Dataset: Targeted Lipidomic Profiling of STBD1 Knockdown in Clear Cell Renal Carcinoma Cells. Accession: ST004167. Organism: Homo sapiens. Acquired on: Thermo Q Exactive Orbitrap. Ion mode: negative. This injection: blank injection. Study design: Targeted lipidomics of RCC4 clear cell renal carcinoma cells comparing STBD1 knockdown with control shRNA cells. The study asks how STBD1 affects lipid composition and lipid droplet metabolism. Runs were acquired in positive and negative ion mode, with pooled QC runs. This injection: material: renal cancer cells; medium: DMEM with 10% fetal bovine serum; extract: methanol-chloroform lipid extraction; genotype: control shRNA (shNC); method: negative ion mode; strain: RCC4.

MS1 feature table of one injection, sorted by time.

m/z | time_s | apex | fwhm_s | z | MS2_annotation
585.3290 | 494 | 1.8e6 | 6 | 1 |
850.6254 | 494 | 1.3e6 | 10 | 1 |
918.6128 | 494 | 5.3e5 | 10 | 1 |
781.6320 | 494 | 4.2e5 | 10 | - |
986.5997 | 494 | 2.0e5 | 11 | - |
840.5960 | 494 | 1.7e5 | 10 | 1 |
911.5653 | 496 | 1.8e6 | 6 | 1 | PI 40:5, C49H85O13P [M-H]-
561.5230 | 496 | 1.2e6 | 8 | 1 |
551.4945 | 496 | 4.1e5 | 6 | 1 |
1070.6844 | 496 | 2.0e5 | 6 | - |
578.5134 | 496 | 1.6e5 | 6 | - |
554.4789 | 499 | 1.5e6 | 7 | 1 |
544.4504 | 499 | 6.2e5 | 7 | 1 |
844.5322 | 501 | 9.0e5 | 13 | 1 |
912.5200 | 501 | 4.4e5 | 13 | 1 |
810.5658 | 501 | 2.5e5 | 10 | 1 |
766.5153 | 501 | 1.7e5 | 13 | 1 |
776.5449 | 503 | 6.5e6 | 15 | 1 |
760.5136 | 503 | 8.5e5 | 11 | 1 | PS 34:1, C40H76NO10P [M-H]-
980.5076 | 503 | 1.7e5 | 11 | 1 |
826.5607 | 504 | 1.1e6 | 10 | 1 |
894.5478 | 504 | 1.8e5 | 11 | 1 |
720.4974 | 506 | 4.3e6 | 8 | 1 | C41H71NO7P-
788.4849 | 506 | 5.3e5 | 8 | 1 | C42H72NNaO9P-
856.4719 | 506 | 2.2e5 | 6 | 1 |
815.5061 | 506 | 1.5e5 | 13 | - |
747.5183 | 507 | 1.4e6 | 10 | 1 |
788.5245 | 507 | 9.5e5 | 10 | 1 |
786.5294 | 507 | 7.3e5 | 23 | - | PS 36:2, C42H78NO10P [M-H]-
810.5296 | 507 | 3.0e5 | 10 | 1 |
580.4948 | 509 | 2.1e6 | 8 | 1 | C35H66NO5-
852.5761 | 509 | 1.0e6 | 11 | 1 | PC 38:5, C46H82NO8P [M+HCOO]-
570.4660 | 509 | 7.6e5 | 8 | 1 |
836.5438 | 509 | 4.3e5 | 11 | 1 | PS 40:5, C46H80NO10P [M-H]-
597.4850 | 509 | 2.7e5 | 8 | - |
694.4721 | 509 | 1.9e5 | 5 | - |
920.5640 | 509 | 1.6e5 | 13 | 1 |
744.5633 | 511 | 1.7e7 | 6 | 1 | C41H78NO10-
734.5344 | 511 | 3.8e6 | 6 | 1 |
812.5509 | 511 | 2.2e6 | 6 | 1 |
761.5531 | 511 | 1.0e6 | 6 | 1 |
698.5575 | 511 | 7.7e5 | 6 | 1 |
858.5409 | 511 | 6.3e5 | 6 | 1 |
908.6318 | 511 | 6.1e5 | 6 | 1 | C47H90NO15-
880.5392 | 511 | 3.0e5 | 8 | 1 |
783.5722 | 511 | 2.4e5 | 6 | - |
780.4827 | 511 | 1.5e5 | 6 | - |
746.5148 | 512 | 7.8e5 | 10 | - |
878.5916 | 512 | 3.2e5 | 10 | 1 | PC 40:6, C48H84NO8P [M+HCOO]-
749.5813 | 514 | 4.0e6 | 10 | 1 | SM 34:0;O2, C39H81N2O6P [M+HCOO]-
817.5691 | 514 | 7.0e5 | 10 | 1 |
773.5339 | 514 | 2.7e5 | 11 | 1 | PG 36:2, C42H79O10P [M-H]-
689.5594 | 514 | 1.8e5 | 8 | 1 |
802.5606 | 515 | 3.7e6 | 20 | 1 | PC 34:2, C42H80NO8P [M+HCOO]-
870.5477 | 515 | 5.9e5 | 21 | 1 |
938.5367 | 515 | 2.9e5 | 13 | 1 |
688.4924 | 517 | 6.2e5 | 11 | 1 |
787.5325 | 517 | 3.0e5 | 24 | - |
722.5130 | 519 | 4.9e5 | 10 | 1 | C41H74NO7P [M-H]-
887.5659 | 520 | 3.4e6 | 7 | 1 |
738.5084 | 520 | 9.1e5 | 7 | 1 | PE 36:4, C41H74NO8P [M-H]-
955.5540 | 520 | 4.2e5 | 7 | 1 |
849.5500 | 520 | 3.2e5 | 8 | 1 | PI 35:1, C44H83O13P [M-H]-
806.4959 | 520 | 1.7e5 | 7 | - |
1023.5425 | 520 | 1.7e5 | 7 | 1 |
828.5765 | 522 | 2.2e6 | 15 | 1 |
875.5657 | 522 | 1.8e5 | 12 | 1 | PI 37:2, C46H85O13P [M-H]-
714.5083 | 524 | 1.4e6 | 10 | 1 |
775.5501 | 524 | 5.4e5 | 10 | - |
896.5641 | 524 | 3.4e5 | 12 | 1 |
782.4958 | 524 | 2.4e5 | 8 | 1 |
964.5505 | 524 | 1.9e5 | 10 | 1 |
764.5222 | 525 | 1.9e6 | 8 | 1 | PE 38:5, C43H76NO8P [M-H]-
832.5102 | 525 | 3.6e5 | 7 | 1 |
556.4948 | 525 | 3.5e5 | 7 | - |
900.4975 | 525 | 1.6e5 | 7 | 1 |
836.5809 | 527 | 3.7e5 | 10 | 1 |
1173.7613 | 528 | 6.3e5 | 6 | 1 |
790.5344 | 528 | 3.5e5 | 6 | 1 |
933.5792 | 530 | 7.6e5 | 19 | 1 |
855.5608 | 530 | 2.5e5 | 16 | 1 |
814.5958 | 530 | 1.4e5 | 11 | - |
797.6044 | 532 | 4.1e7 | 9 | 1 |
865.5916 | 532 | 2.8e6 | 14 | 1 |
796.5984 | 532 | 2.6e6 | 9 | - |
1175.7754 | 532 | 1.2e6 | 8 | 1 | C73H107O12-
1550.2094 | 532 | 7.7e5 | 8 | 1 |
787.5752 | 532 | 5.0e5 | 14 | 1 |
1178.1877 | 532 | 2.2e5 | 6 | - |
1618.1974 | 532 | 2.2e5 | 9 | 1 |
576.1538 | 532 | 2.1e5 | 9 | - |
574.9249 | 532 | 2.1e5 | 6 | - |
927.5634 | 532 | 1.9e5 | 11 | - |
810.5651 | 532 | 1.7e5 | 11 | - |
575.5386 | 533 | 9.8e7 | 8 | 1 |
574.5326 | 533 | 6.5e6 | 8 | - |
746.5132 | 533 | 5.2e6 | 9 | 1 |
529.5329 | 533 | 2.7e6 | 8 | 1 |
643.5261 | 533 | 7.9e5 | 9 | 1 |
1068.0583 | 533 | 7.4e5 | 5 | - |
674.4549 | 533 | 6.9e5 | 9 | 1 |
614.5494 | 533 | 5.3e5 | 8 | 1 |
737.5836 | 533 | 4.9e5 | 13 | - |
434.7822 | 533 | 4.9e5 | 8 | - |
738.5863 | 533 | 4.1e5 | 9 | - |
435.4423 | 533 | 2.5e5 | 8 | - |
664.4267 | 533 | 2.4e5 | 9 | 1 |
799.2405 | 533 | 2.3e5 | 8 | - |
795.9701 | 533 | 2.2e5 | 8 | - |
611.4575 | 533 | 2.1e5 | 9 | - |
1328.1458 | 533 | 1.9e5 | 6 | - |
434.3800 | 533 | 1.8e5 | 8 | - |
565.5097 | 535 | 8.1e6 | 8 | 1 |
592.5288 | 535 | 1.3e6 | 9 | 1 |
790.5614 | 535 | 1.2e6 | 13 | 1 |
564.5037 | 535 | 6.3e5 | 6 | - |
689.5167 | 535 | 5.5e5 | 9 | 1 |
812.5450 | 535 | 4.3e5 | 11 | 1 |
814.5013 | 535 | 4.2e5 | 11 | 1 |
575.5010 | 535 | 3.8e5 | 8 | - |
823.7161 | 535 | 2.6e5 | 6 | - |
573.5255 | 535 | 2.5e5 | 5 | - |
617.5491 | 535 | 1.6e5 | 9 | - |
746.5791 | 536 | 3.6e6 | 8 | 1 | C41H80NO10-
568.4912 | 536 | 5.0e5 | 8 | 1 |
619.5649 | 536 | 2.3e5 | 9 | - |
609.4589 | 536 | 1.9e5 | 8 | - |
772.5289 | 538 | 1.4e6 | 9 | 1 | C45H75NO7P-
736.5502 | 538 | 9.4e5 | 9 | 1 |
814.5643 | 538 | 3.0e5 | 6 | - |
858.5504 | 538 | 1.5e5 | 14 | - |
740.5238 | 539 | 1.1e6 | 9 | 1 | PE 36:3, C41H76NO8P [M-H]-
913.5812 | 539 | 6.4e5 | 6 | 1 | PI 40:4, C49H87O13P [M-H]-
854.5916 | 539 | 5.1e5 | 13 | 1 | PC 38:4, C46H84NO8P [M+HCOO]-
1001.5669 | 539 | 2.6e5 | 21 | 1 |
808.5120 | 539 | 1.5e5 | 10 | 1 |
955.5534 | 539 | 1.5e5 | 6 | - |
887.5657 | 541 | 1.3e6 | 8 | 1 | PI 38:3, C47H85O13P [M-H]-
598.5054 | 541 | 1.8e5 | 6 | - | C35H68NO6-
816.5764 | 543 | 8.6e5 | 13 | 1 | PC 35:2, C43H82NO8P [M+HCOO]-
734.5114 | 543 | 1.7e5 | 8 | 1 |
764.5236 | 544 | 2.1e6 | 8 | 1 | PE 38:5, C43H76NO8P [M-H]-
837.5498 | 544 | 6.3e5 | 8 | 1 | PI 34:0, C43H83O13P [M-H]-
832.5116 | 544 | 3.4e5 | 7 | 1 |
900.4997 | 544 | 1.5e5 | 7 | 1 |
758.5791 | 546 | 3.6e5 | 8 | 1 | C42H80NO10-
939.5973 | 546 | 2.7e5 | 6 | 1 | PI 42:5, C51H89O13P [M-H]-
762.5656 | 547 | 7.1e5 | 19 | 1 | C41H81NO9P-
812.5812 | 547 | 5.0e5 | 13 | 1 | C44H82NO7P [M+HCOO]-
709.5520 | 549 | 3.4e6 | 8 | 1 |
777.5398 | 549 | 4.9e5 | 7 | 1 |
708.5467 | 549 | 2.3e5 | 8 | - |
845.5269 | 549 | 2.0e5 | 7 | 1 |
838.5968 | 551 | 3.3e5 | 13 | 1 | C46H84NO7P [M+HCOO]-
863.5656 | 552 | 9.8e6 | 8 | 1 |
931.5530 | 552 | 8.5e5 | 10 | 1 | C46H85NaO15P-
672.4977 | 552 | 6.0e5 | 8 | 1 |
999.5400 | 552 | 2.9e5 | 10 | 1 |
702.5084 | 552 | 1.8e5 | 10 | 1 |
722.5132 | 554 | 8.4e6 | 8 | 1 | C41H73NO7P-
790.5010 | 554 | 1.1e6 | 10 | 1 | C42H74NNaO9P-
858.4881 | 554 | 4.5e5 | 10 | 1 |
926.4750 | 554 | 1.9e5 | 10 | 1 |
780.4717 | 554 | 1.5e5 | 10 | 1 |
766.5392 | 556 | 4.5e5 | 10 | 1 |
878.5919 | 556 | 4.0e5 | 10 | 1 |
901.5815 | 556 | 2.9e5 | 6 | 1 | PI 39:3, C48H87O13P [M-H]-
748.5287 | 557 | 5.1e6 | 10 | 1 | C43H75NO7P-
816.5170 | 557 | 7.8e5 | 10 | 1 |
884.5039 | 557 | 3.5e5 | 8 | 1 |
934.6478 | 557 | 1.8e5 | 6 | 1 |
728.5240 | 559 | 4.8e5 | 8 | 1 | PE 35:2, C40H76NO8P [M-H]-
577.5545 | 559 | 3.6e5 | 6 | 1 |
865.5907 | 559 | 1.8e5 | 8 | 1 |
775.5975 | 560 | 5.6e5 | 10 | 1 | SM 36:1;O2, C41H83N2O6P [M+HCOO]-
788.5806 | 560 | 4.9e5 | 15 | 1 |
774.5445 | 560 | 4.6e5 | 10 | - |
880.6072 | 560 | 4.2e5 | 11 | - | PC 40:5, C48H86NO8P [M+HCOO]-
889.5815 | 562 | 1.2e6 | 10 | 1 | PI 38:2, C47H87O13P [M-H]-
846.5479 | 562 | 6.7e5 | 8 | 1 |
914.5358 | 562 | 2.9e5 | 6 | 1 |
778.5606 | 564 | 4.5e6 | 10 | 1 |
724.5289 | 565 | 1.3e6 | 8 | 1 | C41H76NO7P [M-H]-
906.6232 | 565 | 3.2e5 | 10 | 1 | PC 42:6, C50H88NO8P [M+HCOO]-
1008.5379 | 565 | 2.1e5 | 23 | 1 |
862.5341 | 565 | 1.9e5 | 19 | - |
750.5438 | 567 | 1.4e6 | 8 | 1 | PE O-38:5, C43H78NO7P [M-H]-
698.5131 | 567 | 8.5e5 | 10 | 1 | C39H74NO7P [M-H]-
940.5507 | 567 | 7.0e5 | 18 | 1 |
794.5472 | 567 | 5.1e5 | 13 | 1 |
1548.1212 | 567 | 2.1e5 | 8 | 1 |
856.5352 | 567 | 1.5e5 | 13 | 1 |
804.5764 | 569 | 3.8e7 | 11 | 1 |
788.5450 | 569 | 5.8e6 | 11 | 1 |
872.5637 | 569 | 2.6e6 | 13 | 1 |
1564.1535 | 569 | 7.3e5 | 8 | 1 |
744.5552 | 569 | 5.3e5 | 10 | 1 |
760.5286 | 569 | 2.7e5 | 8 | 1 |
803.5745 | 569 | 2.6e5 | 10 | - |
1632.1397 | 569 | 2.6e5 | 8 | 1 |
791.5429 | 570 | 1.5e6 | 8 | 1 |
858.5272 | 570 | 2.0e5 | 8 | - |
821.5666 | 570 | 2.0e5 | 21 | - |
814.5603 | 570 | 1.9e5 | 24 | 1 | C44H81NO10P-
775.5493 | 572 | 8.5e5 | 11 | 1 | PG 36:1, C42H81O10P [M-H]-
582.5106 | 573 | 2.2e7 | 6 | 1 | C35H68NO5-
572.4817 | 573 | 2.8e6 | 6 | 1 |
854.5918 | 573 | 8.2e5 | 10 | 1 | PC 38:4, C46H84NO8P [M+HCOO]-
536.5047 | 573 | 6.1e5 | 6 | 1 |
599.5009 | 573 | 4.7e5 | 8 | 1 |
650.4982 | 573 | 3.7e5 | 6 | - |
681.4273 | 573 | 3.4e5 | 6 | 1 |
1590.1685 | 573 | 3.2e5 | 10 | 1 |
621.5212 | 573 | 2.1e5 | 6 | 1 |
626.5369 | 573 | 1.6e5 | 6 | - |
696.4881 | 573 | 1.5e5 | 8 | - |
830.5921 | 575 | 1.5e7 | 11 | 1 | PC 36:2, C44H84NO8P [M+HCOO]-
838.6197 | 575 | 3.2e5 | 8 | 1 |
820.5633 | 575 | 2.8e5 | 16 | - |
770.5718 | 575 | 2.3e5 | 10 | 1 |
802.5613 | 575 | 1.9e5 | 16 | - | C43H82NO10P [M-H]-
748.5287 | 577 | 3.0e6 | 8 | 1 | C43H76NO7P [M-H]-
898.5795 | 577 | 1.4e6 | 15 | 1 |
889.5837 | 577 | 6.1e5 | 8 | - | PI 38:2, C47H87O13P [M-H]-
966.5662 | 577 | 4.8e5 | 15 | 1 |
880.6079 | 577 | 3.9e5 | 11 | 1 |
774.5446 | 577 | 3.4e5 | 10 | - |
816.5169 | 577 | 3.0e5 | 8 | 1 |
888.5498 | 577 | 1.4e5 | 16 | - |
1034.5541 | 578 | 1.6e5 | 15 | 1 |
690.5081 | 580 | 3.5e5 | 7 | 1 | PE 32:0, C37H74NO8P [M-H]-
814.5974 | 580 | 2.1e5 | 15 | 1 |
877.5817 | 580 | 1.7e5 | 11 | 1 | PI 37:1, C46H87O13P [M-H]-
772.5948 | 583 | 1.4e6 | 8 | 1 | C43H82NO10-
608.5266 | 583 | 4.3e5 | 6 | 1 |
762.5682 | 583 | 3.6e5 | 6 | 1 |
818.5685 | 583 | 2.0e5 | 8 | 1 | PE 42:6, C47H82NO8P [M-H]-
840.5805 | 583 | 1.8e5 | 6 | 1 |
598.4976 | 583 | 1.6e5 | 8 | - |
724.5291 | 585 | 1.0e6 | 10 | 1 |
792.5182 | 585 | 1.6e5 | 8 | 1 |
716.5239 | 586 | 7.4e6 | 8 | 1 |
784.5116 | 586 | 1.0e6 | 10 | 1 |
852.4987 | 586 | 3.3e5 | 8 | 1 |
915.5986 | 586 | 2.5e5 | 6 | 1 | PI 40:3, C49H89O13P [M-H]-
777.6140 | 586 | 2.3e5 | 10 | 1 | SM 36:0;O2, C41H85N2O6P [M+HCOO]-
920.4864 | 586 | 1.6e5 | 8 | 1 |
1464.8945 | 588 | 1.2e6 | 6 | 1 |
751.5467 | 588 | 4.4e5 | 10 | - |
736.5290 | 588 | 3.1e5 | 8 | 1 |
686.5131 | 588 | 2.8e5 | 10 | 1 | C38H74NO7P [M-H]-
766.5394 | 590 | 5.8e6 | 8 | 1 |
834.5274 | 590 | 7.7e5 | 8 | 1 |
902.5145 | 590 | 2.3e5 | 8 | 1 |
1438.8789 | 591 | 3.5e5 | 6 | 1 |
1486.0846 | 591 | 2.2e5 | 8 | 1 |
742.5397 | 593 | 1.7e7 | 8 | 1 |
810.5272 | 593 | 2.1e6 | 10 | 1 |
792.5542 | 593 | 1.5e6 | 8 | 1 | PE 40:5, C45H80NO8P [M-H]-
878.5145 | 593 | 7.2e5 | 11 | 1 |
800.4983 | 593 | 2.8e5 | 10 | 1 |
860.5412 | 593 | 1.7e5 | 10 | 1 |
868.4855 | 593 | 1.5e5 | 10 | 1 |
1261.8150 | 594 | 8.4e5 | 7 | 1 |
946.5014 | 594 | 3.3e5 | 15 | 1 |
584.5263 | 598 | 7.1e6 | 8 | 1 |
574.4975 | 598 | 3.4e6 | 8 | 1 |
601.5165 | 598 | 1.0e6 | 8 | 1 |
698.5034 | 598 | 6.3e5 | 8 | 1 |
652.5137 | 598 | 3.8e5 | 8 | 1 |
1235.7993 | 598 | 2.9e5 | 8 | 1 |
618.4472 | 598 | 2.3e5 | 8 | 1 |
581.5266 | 598 | 1.6e5 | 8 | 1 |
538.5203 | 599 | 1.9e5 | 8 | 1 |
864.6121 | 599 | 1.7e5 | 15 | 1 |
762.5671 | 601 | 4.3e5 | 13 | 1 | C41H81NO9P-
1464.8947 | 601 | 1.9e5 | 8 | 1 |
774.5446 | 603 | 4.7e6 | 8 | 1 | C45H77NO7P-
842.5319 | 603 | 7.8e5 | 8 | 1 |
856.6074 | 603 | 5.6e5 | 13 | 1 | PC 38:3, C46H86NO8P [M+HCOO]-
910.5194 | 603 | 3.5e5 | 8 | 1 |
793.7266 | 603 | 2.1e5 | 10 | 1 |
890.7141 | 603 | 2.1e5 | 10 | 1 |
978.5064 | 603 | 1.7e5 | 8 | 1 |
788.5818 | 604 | 6.7e5 | 13 | 1 |
776.7363 | 604 | 3.8e5 | 10 | 1 |
766.7077 | 604 | 3.3e5 | 10 | 1 |
886.5799 | 604 | 2.0e5 | 13 | 1 |
818.5927 | 606 | 1.1e6 | 13 | 1 |
724.5292 | 606 | 4.0e5 | 10 | 1 |
774.6094 | 608 | 7.5e5 | 8 | 1 | C43H84NO10-
844.6076 | 608 | 5.5e5 | 13 | 1 | PC 37:2, C45H86NO8P [M+HCOO]-
596.5265 | 609 | 4.7e5 | 8 | 1 |
586.4976 | 609 | 3.2e5 | 8 | 1 |
1466.9095 | 609 | 2.4e5 | 7 | 1 |
865.5811 | 609 | 2.2e5 | 8 | 1 | PI 36:0, C45H87O13P [M-H]-
814.5971 | 609 | 1.6e5 | 23 | 1 | C44H84NO7P [M+HCOO]-
764.5815 | 611 | 2.0e6 | 15 | 1 |
891.5972 | 611 | 8.6e5 | 8 | 1 |
832.5681 | 611 | 2.9e5 | 13 | 1 |
584.5264 | 612 | 3.5e5 | 7 | 1 |
574.4977 | 612 | 1.6e5 | 7 | 1 |
1263.8306 | 614 | 1.8e5 | 8 | 1 |
790.5971 | 616 | 3.6e6 | 15 | 1 |
858.5843 | 616 | 5.8e5 | 13 | 1 |
926.5718 | 616 | 2.5e5 | 13 | 1 |
802.5769 | 616 | 1.7e5 | 10 | 1 | C47H82NO7P [M-H]-
674.5133 | 617 | 2.9e5 | 10 | 1 | C37H73NO7P-
768.5550 | 619 | 1.1e6 | 8 | 1 | C43H80NO8P [M-H]-
840.6127 | 619 | 2.4e5 | 13 | 1 | C46H86NO7P [M+HCOO]-
836.5425 | 619 | 1.7e5 | 8 | 1 |
816.6130 | 621 | 6.5e5 | 24 | 1 | C44H86NO7P [M+HCOO]-
798.5292 | 621 | 1.8e5 | 8 | 1 |
866.6282 | 621 | 1.5e5 | 24 | - |
700.5289 | 622 | 9.8e6 | 8 | 1 | C39H75NO7P-
768.5166 | 622 | 1.3e6 | 10 | 1 |
730.5397 | 622 | 1.0e6 | 8 | 1 | PE 35:1, C40H78NO8P [M-H]-
836.5035 | 622 | 5.6e5 | 10 | 1 |
1121.8872 | 622 | 3.1e5 | 8 | 1 |
904.4909 | 622 | 2.5e5 | 11 | 1 |
758.4877 | 622 | 1.9e5 | 10 | 1 |
703.5386 | 622 | 1.8e5 | 6 | - |
750.5445 | 624 | 6.6e6 | 10 | 1 | C43H77NO7P-
818.5326 | 624 | 8.5e5 | 10 | 1 |
756.5551 | 624 | 3.7e5 | 10 | 1 |
886.5196 | 624 | 3.3e5 | 10 | 1 |
473.2829 | 624 | 1.9e5 | 20 | - |
954.5065 | 624 | 1.8e5 | 8 | 1 |
776.5602 | 625 | 2.6e6 | 10 | 1 | C45H79NO7P-
726.5448 | 625 | 2.1e6 | 10 | 1 | C41H77NO7P-
844.5480 | 625 | 3.8e5 | 10 | 1 |
794.5326 | 625 | 3.4e5 | 11 | 1 |
917.6127 | 625 | 2.4e5 | 10 | 1 | PI 40:2, C49H91O13P [M-H]-
912.5355 | 625 | 1.5e5 | 8 | 1 |
676.5285 | 627 | 2.3e5 | 8 | 1 |
908.6390 | 630 | 1.5e5 | 13 | 1 | PC 42:5, C50H90NO8P [M+HCOO]-
702.5444 | 634 | 1.7e6 | 11 | 1 | C39H77NO7P-
874.5793 | 634 | 3.2e5 | 11 | 1 |
770.5317 | 634 | 3.0e5 | 11 | 1 |
942.5666 | 634 | 1.6e5 | 10 | 1 |
806.5922 | 635 | 2.0e6 | 10 | 1 |
752.5602 | 635 | 1.4e6 | 8 | 1 |
728.5595 | 635 | 4.4e5 | 11 | 1 |
816.5762 | 635 | 3.3e5 | 18 | 1 | PS 38:1, C44H84NO10P [M-H]-
820.5478 | 635 | 2.2e5 | 8 | 1 |
842.5916 | 635 | 1.8e5 | 18 | 1 | PS 40:2, C46H86NO10P [M-H]-
598.5422 | 635 | 1.4e5 | 7 | 1 |
778.5754 | 637 | 9.1e5 | 8 | 1 | C45H82NO7P [M-H]-
846.5632 | 637 | 1.5e5 | 6 | 1 |
794.5712 | 638 | 2.7e5 | 8 | 1 | PE 40:4, C45H82NO8P [M-H]-
855.6599 | 638 | 2.3e5 | 13 | 1 | SM 42:3;O2, C47H91N2O6P [M+HCOO]-
890.5666 | 638 | 2.2e5 | 14 | 1 |
772.5866 | 638 | 1.7e5 | 10 | 1 | C43H83NO8P-
832.6081 | 640 | 1.2e7 | 13 | 1 |
900.5953 | 640 | 1.8e6 | 14 | 1 |
858.6233 | 640 | 1.7e6 | 13 | 1 | PC 38:2, C46H88NO8P [M+HCOO]-
768.5551 | 640 | 4.0e5 | 8 | 1 | PE 38:3, C43H80NO8P [M-H]-
822.5798 | 640 | 3.4e5 | 14 | 1 |
1036.5699 | 640 | 3.2e5 | 16 | 1 |
926.6113 | 640 | 2.9e5 | 14 | 1 |
968.5823 | 642 | 6.3e5 | 16 | 1 |
958.5540 | 642 | 1.5e5 | 16 | 1 |
610.5420 | 645 | 2.7e6 | 8 | 1 | C37H72NO5-
820.5867 | 645 | 3.0e5 | 8 | 1 | PE 42:5, C47H84NO8P [M-H]-
802.5750 | 645 | 2.5e5 | 8 | 1 |
600.5134 | 646 | 1.2e6 | 8 | 1 |
627.5322 | 646 | 2.9e5 | 8 | 1 |
718.5396 | 650 | 5.1e5 | 10 | 1 |
826.6421 | 651 | 3.8e5 | 6 | 1 | C47H88NO10-
1466.9101 | 653 | 1.8e6 | 6 | 1 |
800.6262 | 653 | 1.1e6 | 6 | 1 | C45H86NO10-
752.5601 | 653 | 1.1e6 | 8 | 1 | C43H80NO7P [M-H]-
790.5978 | 653 | 8.2e5 | 6 | 1 |
817.6165 | 653 | 3.0e5 | 8 | 1 |
1534.8968 | 653 | 2.2e5 | 6 | 1 |
868.6123 | 653 | 1.6e5 | 6 | 1 |
744.5555 | 655 | 2.1e7 | 8 | 1 |
812.5429 | 655 | 3.0e6 | 8 | 1 |
880.5304 | 655 | 1.1e6 | 10 | 1 |
948.5173 | 655 | 5.0e5 | 10 | 1 |
802.5144 | 655 | 3.9e5 | 10 | 1 |
1490.1167 | 655 | 2.4e5 | 8 | 1 |
829.5331 | 655 | 2.3e5 | 8 | 1 |
1016.5044 | 655 | 2.0e5 | 12 | 1 |
1512.0984 | 655 | 2.0e5 | 8 | 1 |
473.2827 | 655 | 1.9e5 | 11 | 1 |
870.5021 | 655 | 1.8e5 | 10 | 1 |
874.5134 | 655 | 1.6e5 | 8 | 1 |
770.5709 | 656 | 1.5e6 | 10 | 1 |
714.5449 | 656 | 4.5e5 | 10 | 1 | C40H78NO7P [M-H]-
838.5581 | 656 | 2.0e5 | 12 | 1 |
1263.8307 | 658 | 1.2e6 | 8 | 1 |
842.6283 | 658 | 3.5e5 | 8 | 1 |
852.6579 | 660 | 4.6e5 | 8 | 1 | C49H90NO10-
1331.8181 | 660 | 2.0e5 | 8 | 1 | C66H120N2NaO23-
826.6424 | 661 | 2.1e5 | 8 | 1 |
676.5567 | 666 | 4.1e5 | 8 | 1 |
612.5579 | 671 | 8.4e5 | 7 | 1 |
602.5294 | 671 | 6.2e5 | 7 | 1 |
629.5483 | 671 | 2.7e5 | 7 | 1 |
